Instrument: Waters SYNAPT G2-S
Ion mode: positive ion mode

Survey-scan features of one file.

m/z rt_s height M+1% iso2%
275.089 487 5.5e2 - -
1129.298 487 4.6e2 - -
909.241 487 7.6e2 - -
422.188 489 4.5e2 - -
355.064 489 4.2e2 - -
835.232 490 4.4e2 - -
139.121 492 5.6e2 - -
138.101 492 5.2e2 - -
109.075 492 4.9e2 - -
112.085 492 4.5e2 - -
140.000 492 5.6e2 - -
198.969 492 4.7e2 - -
150.100 493 6.0e2 - -
156.959 493 5.3e2 - -
180.996 493 4.6e2 - -
834.231 493 8.4e2 - -
153.112 493 4.5e2 - -
303.103 493 4.4e2 - -
1057.269 493 4.3e2 - -
285.329 493 5.0e2 - -
183.110 493 4.6e2 - -
375.091 494 8.1e2 - -
652.323 494 4.6e2 - -
432.175 494 8.1e2 - -
275.096 494 5.7e2 - -
983.259 494 6.6e2 - -
139.048 494 8.0e2 - -
149.024 494 8.0e2 - -
183.191 494 5.4e2 - -
444.171 495 5.7e2 43 -
378.160 495 5.5e2 - -
344.110 495 4.2e2 - -
275.091 495 6.6e2 - -
1055.280 495 8.3e2 62 -
320.110 495 5.1e2 - -
294.901 495 5.0e2 - -
170.975 495 4.9e2 - -
233.044 495 4.8e2 - -
422.186 495 4.5e2 - -
362.366 496 7.3e2 - -
155.087 496 4.2e2 - -
352.210 496 4.2e2 - -
252.119 496 5.3e2 - -
228.086 496 4.2e2 - -
1057.276 497 6.8e2 - -
395.191 497 4.5e2 - -
268.293 497 5.7e2 - -
307.128 497 4.9e2 - -
409.175 497 4.2e2 - -
983.263 498 6.4e2 - -
320.114 498 6.1e2 - -
180.099 498 6.0e2 - -
610.173 498 5.2e2 - -
159.045 498 5.0e2 - -
537.257 498 4.9e2 - -
328.116 498 4.9e2 - -
516.534 498 4.8e2 - -
446.128 498 6.4e2 - -
760.195 498 4.5e2 - -
166.083 498 4.3e2 - -
422.181 499 4.4e2 - -
836.221 499 5.1e2 - -
505.227 499 4.3e2 - -
375.092 499 8.5e2 - -
361.136 499 4.7e2 - -
430.151 499 6.3e2 - -
336.222 499 4.5e2 - -
489.200 499 4.2e2 - -
246.076 500 5.7e2 - -
1129.298 500 5.7e2 - -
242.281 500 5.5e2 - -
1128.298 500 4.7e2 - -
188.145 501 6.2e2 - -
236.088 501 5.2e2 - -
324.147 502 7.7e2 - -
346.304 502 7.5e2 - -
241.269 502 5.6e2 - -
532.233 502 6.2e2 - -
550.247 502 6.0e2 - -
466.223 502 8.4e2 26 -
483.248 502 7.1e2 - -
559.232 502 6.5e2 - -
275.088 502 5.9e2 - -
183.191 502 5.5e2 - -
341.176 502 5.1e2 - -
910.234 502 4.7e2 - -
910.242 503 5.2e2 - -
297.140 503 4.4e2 - -
381.072 503 4.3e2 - -
272.090 503 5.4e2 - -
493.226 503 5.1e2 - -
450.168 503 4.3e2 - -
461.198 503 8.5e2 - -
326.372 503 7.9e2 - -
1055.291 503 5.7e2 - -
152.105 503 5.5e2 - -
449.194 503 5.8e2 - -
485.195 503 4.4e2 - -
352.209 503 4.3e2 - -
409.172 503 6.4e2 - -
